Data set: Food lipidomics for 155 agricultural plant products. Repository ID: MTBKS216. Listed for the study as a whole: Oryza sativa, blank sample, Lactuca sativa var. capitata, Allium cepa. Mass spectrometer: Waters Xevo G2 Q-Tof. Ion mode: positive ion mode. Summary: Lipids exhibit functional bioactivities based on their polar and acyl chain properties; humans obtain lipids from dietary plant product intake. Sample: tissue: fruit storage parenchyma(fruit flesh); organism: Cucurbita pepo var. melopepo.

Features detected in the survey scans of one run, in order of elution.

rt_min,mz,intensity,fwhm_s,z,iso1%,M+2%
5.58,553.511,1.8e3,7,-,-,-
5.58,851.694,1.3e3,15,-,-,-
5.58,121.126,7.9e2,9,-,-,-
5.58,716.510,7.1e2,16,-,-,-
5.58,309.227,5.6e2,13,-,-,-
5.61,279.159,1.4e3,38,-,-,-
5.61,241.703,1.3e3,8,-,-,-
5.61,721.612,9.7e2,9,-,-,-
5.61,114.092,9.0e2,13,-,-,-
5.61,692.510,7.7e2,16,-,-,-
5.61,371.318,7.3e2,23,-,-,-
5.64,595.530,1.3e3,6,-,-,-
5.64,864.639,1.2e3,8,-,-,-
5.64,940.707,1.0e3,10,-,-,-
5.64,683.525,5.4e2,12,-,-,-
5.64,229.200,4.5e2,23,-,-,-
5.67,976.730,1.4e3,6,1,73,-
5.67,626.572,1.3e3,8,-,-,-
5.67,849.694,7.5e2,11,-,-,-
5.67,671.621,7.4e2,7,-,-,-
5.67,689.556,5.1e2,7,-,-,-
5.67,740.623,4.7e2,17,-,-,-
5.68,653.584,1.9e3,10,1,51,-
5.68,149.026,1.3e3,12,-,-,-
5.68,477.360,8.3e2,10,-,-,-
5.70,693.437,6.7e2,16,1,54,-
5.70,235.180,5.1e2,18,-,-,-
5.72,251.187,1.3e3,20,-,-,-
5.72,714.511,1.2e3,16,1,44,-
5.72,139.051,8.9e2,10,-,-,-
5.72,922.699,7.2e2,11,-,-,-
5.72,666.585,6.7e2,12,-,-,-
5.72,117.093,6.0e2,10,-,-,-
5.72,688.578,5.1e2,10,-,-,-
5.72,923.683,4.9e2,6,-,-,-
5.74,712.491,1.2e3,30,-,-,-
5.74,714.497,1.1e3,12,-,-,-
5.74,399.344,1.1e3,23,1,29,-
5.74,881.666,7.8e2,7,-,-,-
5.74,900.718,7.5e2,3,-,-,-
5.74,626.581,7.2e2,9,-,-,-
5.76,695.630,1.4e3,7,1,35,-
5.76,691.522,8.3e2,10,-,-,-
5.76,689.566,6.2e2,6,-,-,-
5.76,244.191,5.8e2,13,-,-,-
5.77,814.648,8.3e2,5,-,-,-
5.77,650.568,7.8e2,6,-,-,-
5.77,902.693,7.4e2,10,-,-,-
5.77,875.585,6.3e2,7,-,-,-
5.77,199.167,5.9e2,12,-,-,-
5.77,713.484,5.5e2,12,-,-,-
5.77,638.481,5.0e2,7,-,-,-
5.79,226.177,7.4e2,5,-,-,-
5.79,708.631,7.3e2,13,-,-,-
5.79,718.531,5.4e2,7,-,-,-
5.81,679.594,1.5e3,9,-,-,-
5.81,338.341,7.9e2,7,-,-,-
5.81,621.549,7.0e2,5,-,-,-
5.81,681.626,5.3e2,11,-,-,-
5.81,714.587,4.8e2,7,-,-,-
5.82,267.147,1.1e3,31,-,-,-
5.82,711.469,6.5e2,8,-,-,-
5.82,980.751,4.8e2,11,-,-,-
5.84,906.700,1.8e3,10,1,70,-
5.84,997.762,9.0e2,8,-,-,-
5.84,716.521,8.9e2,16,-,-,-
5.89,815.744,1.7e3,8,-,-,-
5.89,916.720,1.3e3,6,-,-,-
5.89,727.682,1.3e3,9,-,-,-
5.89,444.410,6.0e2,30,-,-,-
5.91,769.706,1.7e3,8,-,-,-
5.91,978.734,9.2e2,13,-,-,-
5.91,979.756,6.8e2,7,-,-,-
5.91,721.579,4.9e2,10,-,-,-
5.93,190.960,1.6e3,58,-,-,-
5.93,829.762,1.0e3,5,-,-,-
5.93,804.665,8.2e2,14,-,-,-
5.93,519.286,6.0e2,8,-,-,-
5.93,195.119,5.7e2,14,-,-,-
5.93,865.522,4.9e2,8,-,-,-
5.96,338.346,6.0e2,12,-,-,-
5.98,905.707,6.6e2,7,-,-,-
5.98,900.805,6.0e2,21,-,-,-
6.00,685.521,1.4e3,7,-,-,-
6.00,812.645,5.4e2,21,-,-,-
6.03,629.544,1.5e3,7,-,-,-
6.03,716.511,9.3e2,13,-,-,-
6.03,338.332,8.8e2,20,-,-,-
6.05,690.598,1.7e3,14,-,-,-
6.05,114.091,7.6e2,14,-,-,-
6.08,691.612,1.6e3,13,-,-,-
6.08,251.187,1.5e3,14,-,-,-
6.11,427.373,1.7e3,16,-,-,-
6.11,868.694,1.5e3,8,-,-,-
6.11,642.608,5.7e2,12,-,-,-
6.15,908.730,1.4e3,10,-,-,-
6.15,689.624,1.4e3,8,-,-,-
6.15,635.616,6.6e2,8,-,-,-
6.15,870.710,5.6e2,10,-,-,-
6.15,883.699,4.5e2,11,-,-,-
6.18,754.705,1.4e3,10,-,-,-
6.18,371.313,6.1e2,14,-,-,-
6.18,235.179,5.0e2,20,-,-,-
6.19,1022.765,1.4e3,10,-,-,-
6.19,712.504,1.4e3,15,-,-,-
6.19,193.144,1.2e3,15,-,-,-
6.19,869.556,8.8e2,9,-,-,-
6.19,428.381,6.8e2,47,-,-,-
6.22,689.498,1.5e3,65,-,-,-
6.22,139.051,8.3e2,14,-,-,-
6.22,980.766,7.9e2,13,-,-,-
6.22,399.332,6.6e2,13,-,-,-
6.22,1073.764,6.2e2,8,-,-,-
6.25,814.663,1.9e3,14,-,-,-
6.25,699.252,1.3e3,6,-,-,-
6.25,119.091,1.1e3,28,-,-,-
6.25,851.636,9.8e2,8,-,-,-
6.25,1072.801,9.5e2,9,1,84,-
6.25,309.224,7.8e2,13,-,-,-
6.25,193.141,6.2e2,22,-,-,-
6.25,229.201,4.6e2,22,-,-,-
6.28,241.201,1.6e3,24,-,-,-
6.28,906.727,1.6e3,8,1,64,-
6.28,902.727,4.6e2,21,-,-,-
6.29,129.103,1.3e3,47,-,-,-
6.29,279.162,1.2e3,27,-,-,-
6.29,714.507,1.2e3,29,-,-,-
6.32,716.496,7.6e2,13,-,-,-
6.32,943.739,7.3e2,12,-,-,-
6.32,444.401,7.0e2,18,-,-,-
6.32,880.702,6.2e2,10,-,-,-
6.32,720.626,5.9e2,16,-,-,-
6.36,955.766,1.4e3,12,-,-,-
6.36,854.626,9.9e2,12,-,-,-
6.36,519.311,8.7e2,13,-,-,-
6.36,821.691,7.8e2,12,-,-,-
6.36,713.479,7.2e2,15,-,-,-
6.36,898.787,6.1e2,13,-,-,-
6.36,722.659,5.1e2,12,-,-,-
6.39,544.505,9.5e2,9,-,-,-
6.39,797.656,8.9e2,9,-,-,-
6.39,800.686,6.2e2,9,-,-,-
6.42,427.378,1.6e3,26,-,-,-
6.42,748.618,1.3e3,9,-,-,-
6.42,843.777,6.0e2,7,-,-,-
6.48,979.762,1.7e3,14,-,-,-
6.48,839.666,7.9e2,15,-,-,-
6.48,715.525,6.0e2,23,-,-,-
6.50,847.704,1.5e3,7,-,-,-
6.50,716.520,1.4e3,19,-,-,-
6.50,241.206,1.2e3,30,-,-,-
6.50,794.715,8.5e2,11,-,-,-
6.50,862.701,8.0e2,7,-,-,-
6.50,572.522,6.2e2,11,-,-,-
6.50,763.659,5.4e2,10,-,-,-
6.50,809.721,5.1e2,6,-,-,-
6.53,812.704,1.6e3,7,-,-,-
6.53,1071.821,1.1e3,8,-,-,-
6.53,808.691,9.0e2,9,-,-,-
6.53,884.689,8.0e2,10,-,-,-
6.55,714.506,1.5e3,9,-,-,-
6.55,720.641,1.2e3,10,-,-,-
6.55,707.626,9.3e2,17,-,-,-
6.55,267.146,8.7e2,21,-,-,-
6.55,393.284,5.6e2,5,-,-,-
6.55,851.770,4.9e2,10,-,-,-
6.57,399.355,1.3e3,5,-,-,-
6.57,693.432,9.2e2,5,-,-,-
6.57,681.611,8.8e2,11,-,-,-
6.57,139.052,8.7e2,10,-,-,-
6.57,103.114,6.7e2,53,-,-,-
6.57,1019.768,5.2e2,6,-,-,-
6.57,736.683,5.1e2,8,-,-,-
6.59,689.480,1.6e3,11,-,-,-
6.59,1172.871,1.5e3,5,-,-,-
6.59,1020.784,1.1e3,7,-,-,-
6.59,226.182,6.9e2,13,-,-,-
6.59,979.774,6.5e2,8,-,-,-
6.61,149.933,1.8e3,14,-,-,-
6.61,650.645,9.6e2,5,-,-,-
6.61,235.172,6.5e2,16,-,-,-
6.61,945.751,6.3e2,9,-,-,-
6.63,718.645,1.6e3,10,-,-,-
6.63,832.237,1.5e3,7,-,-,-
6.63,834.260,8.3e2,6,-,-,-
6.63,518.304,7.2e2,5,-,-,-
6.63,745.625,5.2e2,10,-,-,-
6.65,912.765,1.2e3,9,1,66,-
6.65,691.511,1.2e3,16,-,-,-
6.65,695.461,7.8e2,3,-,-,-
6.65,718.539,6.8e2,11,-,-,-
6.65,195.125,6.4e2,7,-,-,-
6.66,846.712,1.8e3,9,-,-,-
6.66,842.695,9.8e2,6,-,-,-
6.66,171.151,8.7e2,16,-,-,-
6.66,135.103,5.2e2,48,-,-,-
6.67,1029.779,1.5e3,7,-,-,-
6.67,752.712,1.1e3,6,-,-,-
6.67,878.757,8.1e2,9,-,-,-
6.67,908.736,8.0e2,7,-,-,-
6.67,103.111,7.3e2,32,-,-,-
6.67,444.401,7.0e2,8,-,-,-
6.67,450.336,6.1e2,6,-,-,-
6.67,229.198,6.0e2,6,-,-,-
6.68,886.747,1.7e3,8,1,41,-
6.68,752.737,6.9e2,6,-,-,-
6.68,449.336,5.4e2,17,-,-,-
6.68,833.217,5.3e2,6,-,-,-
6.68,102.092,5.2e2,12,-,-,-
6.69,519.294,1.6e3,31,1,39,-
6.69,724.679,1.4e3,5,-,-,-
6.69,847.717,1.3e3,8,-,-,-
6.69,719.631,8.7e2,7,-,-,-
6.69,746.663,5.2e2,3,-,-,-
6.69,711.479,4.8e2,15,-,-,-
6.71,129.105,1.3e3,4,-,-,-
6.71,371.317,8.4e2,21,-,-,-
6.71,727.563,8.2e2,9,-,-,-
6.71,695.471,6.2e2,3,-,-,-
6.72,279.157,1.3e3,21,-,-,-
6.72,724.669,1.0e3,3,-,-,-
6.72,712.586,8.5e2,6,-,-,-
6.72,235.183,4.7e2,13,-,-,-
6.72,689.493,1.6e3,29,-,-,-
6.72,712.486,1.6e3,12,-,-,-
6.72,693.450,1.3e3,5,-,-,-
6.72,725.658,1.0e3,3,-,-,-
6.72,485.433,7.1e2,2,-,-,-
6.72,1007.798,6.1e2,7,-,-,-
6.73,518.312,6.0e2,7,-,-,-
6.73,1198.885,5.7e2,6,-,-,-
6.75,980.800,1.3e3,4,1,42,-
6.75,338.341,1.1e3,22,-,-,-
6.75,114.093,9.2e2,42,-,-,-
6.77,710.475,1.0e3,8,-,-,-
6.77,714.503,1.0e3,7,-,-,-
6.77,117.092,5.9e2,15,-,-,-
6.77,683.626,5.0e2,12,-,-,-
6.77,207.162,4.6e2,13,-,-,-
6.78,716.560,1.6e3,9,-,-,-
6.78,692.523,1.4e3,13,-,-,-
6.78,726.681,1.1e3,4,-,-,-
6.78,584.569,6.1e2,4,-,-,-
6.78,689.604,5.9e2,6,-,-,-
6.78,782.693,4.7e2,7,-,-,-
6.78,694.539,4.7e2,8,-,-,-
6.80,715.558,1.9e3,9,-,-,-
6.80,708.662,1.5e3,6,-,-,-
6.80,384.344,6.1e2,6,-,-,-
6.80,1021.760,5.0e2,7,-,-,-
6.82,1055.738,1.2e3,8,-,-,-
6.82,444.410,9.1e2,7,-,-,-
6.82,139.049,7.5e2,11,-,-,-
6.82,713.499,5.7e2,11,-,-,-
6.82,179.072,4.9e2,24,-,-,-
6.82,677.593,4.7e2,7,-,-,-
6.83,884.734,1.7e3,12,-,-,-
6.83,393.292,5.5e2,14,-,-,-
6.83,119.087,5.3e2,6,-,-,-
6.83,750.654,4.7e2,8,-,-,-
6.85,994.773,1.3e3,6,-,-,-
6.85,399.345,1.2e3,13,-,-,-
6.85,779.676,6.7e2,9,-,-,-
6.85,810.732,6.0e2,12,-,-,-
6.86,854.761,1.6e3,5,-,-,-
6.86,584.545,6.3e2,9,-,-,-
6.86,921.774,6.0e2,8,-,-,-
6.88,251.185,1.4e3,15,-,-,-
6.88,863.741,1.3e3,6,-,-,-
6.88,881.659,7.5e2,4,1,86,-
6.88,843.702,6.0e2,4,-,-,-
6.88,723.653,5.2e2,9,-,-,-
6.90,922.763,1.2e3,4,1,31,-
6.90,449.333,9.8e2,8,-,-,-
6.90,889.762,7.9e2,8,1,48,-
6.90,429.319,7.3e2,3,-,-,-
6.91,1060.822,1.5e3,7,1,22,-
6.91,888.772,1.4e3,8,-,-,-
6.91,691.514,1.2e3,10,-,-,-
6.91,716.522,1.0e3,9,-,-,-
6.91,693.450,9.8e2,10,-,-,-
6.91,900.793,7.8e2,6,-,-,-
6.91,875.782,7.0e2,5,-,-,-
6.91,371.308,5.9e2,5,-,-,-
6.91,900.826,5.8e2,3,-,-,-
6.92,714.511,1.0e3,15,-,-,-
6.92,686.613,6.3e2,4,-,-,-
6.92,518.294,5.7e2,9,-,-,-
6.92,867.705,5.5e2,7,-,-,-
6.92,195.118,5.0e2,6,-,-,-
6.92,413.266,4.5e2,9,-,-,-
6.94,887.751,1.9e3,5,-,-,-
6.94,891.704,1.2e3,4,-,-,-
6.94,921.735,8.0e2,7,-,-,-
6.94,695.456,7.0e2,8,-,-,-
6.94,710.468,1.1e3,4,-,-,-
6.94,887.729,8.1e2,3,-,-,-
6.94,171.134,5.6e2,9,-,-,-
6.94,195.127,4.5e2,12,-,-,-
6.95,139.053,1.2e3,9,-,-,-
6.95,955.760,5.4e2,4,-,-,-
6.95,916.781,4.8e2,4,-,-,-
6.96,762.677,1.6e3,5,-,-,-
6.96,742.587,1.4e3,6,1,32,-
6.96,914.779,1.3e3,4,-,-,-
6.96,519.276,5.1e2,6,-,-,-
6.97,698.644,7.0e2,8,-,-,-
6.97,695.464,5.8e2,5,-,-,-
6.98,723.663,1.0e3,11,-,-,-
6.98,836.732,8.6e2,10,-,-,-
6.98,1064.778,7.3e2,8,-,-,-
6.98,693.435,6.3e2,6,-,-,-
6.98,826.726,6.3e2,4,-,-,-
6.98,1079.754,5.4e2,4,-,-,-
6.99,241.205,1.5e3,17,-,-,-
6.99,734.676,1.0e3,9,-,-,-
6.99,691.494,5.5e2,4,-,-,-
7.00,449.339,7.5e2,7,1,37,-
7.00,742.606,6.3e2,10,-,-,-
7.00,117.093,6.1e2,4,-,-,-
7.01,517.303,1.2e3,5,-,-,-
7.01,703.620,1.1e3,6,-,-,-
7.01,371.319,6.2e2,9,-,-,-
7.01,790.679,5.3e2,6,-,-,-
7.01,520.316,4.8e2,5,-,-,-
7.02,742.571,8.4e2,11,-,-,-
7.02,749.684,6.9e2,10,-,-,-
7.02,791.698,6.0e2,5,-,-,-
7.02,1085.854,5.6e2,6,-,-,-
7.02,795.706,5.0e2,5,-,-,-
7.04,427.382,1.7e3,8,1,27,-
7.04,685.617,1.3e3,7,-,-,-
7.04,710.478,1.3e3,9,-,-,-
7.04,714.516,9.8e2,7,-,-,-
7.04,193.148,9.1e2,20,-,-,-
7.04,1022.813,6.2e2,6,-,-,-
7.04,701.652,4.7e2,9,-,-,-
7.06,1031.742,1.1e3,5,-,-,-
7.06,713.492,8.2e2,5,-,-,-
7.07,812.660,1.0e3,5,-,-,-
7.07,151.096,9.1e2,6,-,-,-
7.07,713.591,9.1e2,9,-,-,-
7.07,1052.833,8.9e2,4,-,-,-
7.07,1049.823,8.1e2,7,-,-,-
7.07,997.797,7.5e2,9,1,90,-
7.07,199.170,5.1e2,11,-,-,-
7.07,713.623,4.7e2,9,-,-,-
7.08,673.631,1.0e3,3,-,-,-
7.08,837.752,5.3e2,5,-,-,-
7.08,773.676,5.2e2,5,-,-,-
7.10,636.596,1.5e3,4,-,-,-
7.10,675.585,1.2e3,9,-,-,-
7.10,812.689,7.4e2,9,-,-,-
7.10,746.658,5.4e2,5,-,-,-
7.12,907.258,1.1e3,4,-,-,-
7.12,1055.750,9.5e2,6,-,-,-
7.12,917.794,8.9e2,4,-,-,-
7.12,399.339,8.8e2,10,-,-,-
7.12,712.634,7.2e2,6,-,-,-
7.12,956.788,5.1e2,6,-,-,-
7.12,676.606,5.0e2,7,-,-,-
7.12,107.072,4.9e2,19,-,-,-
7.13,557.530,1.5e3,4,-,-,-
7.13,517.292,1.5e3,11,-,-,-
7.13,906.252,1.1e3,6,-,-,-
7.13,908.249,6.3e2,5,-,-,-
7.13,900.807,6.0e2,4,-,-,-
7.13,226.180,5.9e2,9,-,-,-
7.13,349.276,5.7e2,5,-,-,-
7.13,229.197,5.4e2,4,-,-,-
7.13,309.232,5.2e2,5,-,-,-
7.13,820.712,5.1e2,5,-,-,-
7.14,139.050,7.8e2,15,-,-,-
7.14,779.666,5.0e2,7,-,-,-
7.14,718.523,4.6e2,6,-,-,-
7.15,712.502,1.0e3,5,-,-,-
7.15,444.408,8.1e2,10,-,-,-
7.15,102.093,5.0e2,7,-,-,-
7.15,237.173,5.0e2,7,-,-,-
7.16,251.189,1.5e3,12,-,-,-
7.16,171.149,1.3e3,22,-,-,-
7.16,119.093,1.2e3,5,-,-,-
7.16,800.671,8.9e2,2,-,-,-
7.16,399.355,7.8e2,6,-,-,-
7.16,449.331,7.1e2,3,-,-,-
7.16,207.164,6.1e2,1,-,-,-
7.16,717.448,4.9e2,6,-,-,-
7.16,856.791,4.5e2,3,-,-,-
7.16,427.378,1.7e3,4,-,-,-
7.16,848.758,9.2e2,3,-,-,-
7.16,428.379,8.5e2,9,-,-,-
7.16,916.793,6.6e2,2,-,-,-
7.16,400.348,4.7e2,3,-,-,-
7.17,279.160,1.3e3,18,-,-,-
7.17,420.304,1.0e3,2,-,-,-
7.17,464.361,5.2e2,3,-,-,-
7.17,188.959,1.8e3,89,-,-,-
7.17,693.539,5.0e2,2,-,-,-
7.17,177.056,4.7e2,11,-,-,-
7.17,251.187,1.8e3,12,-,-,-
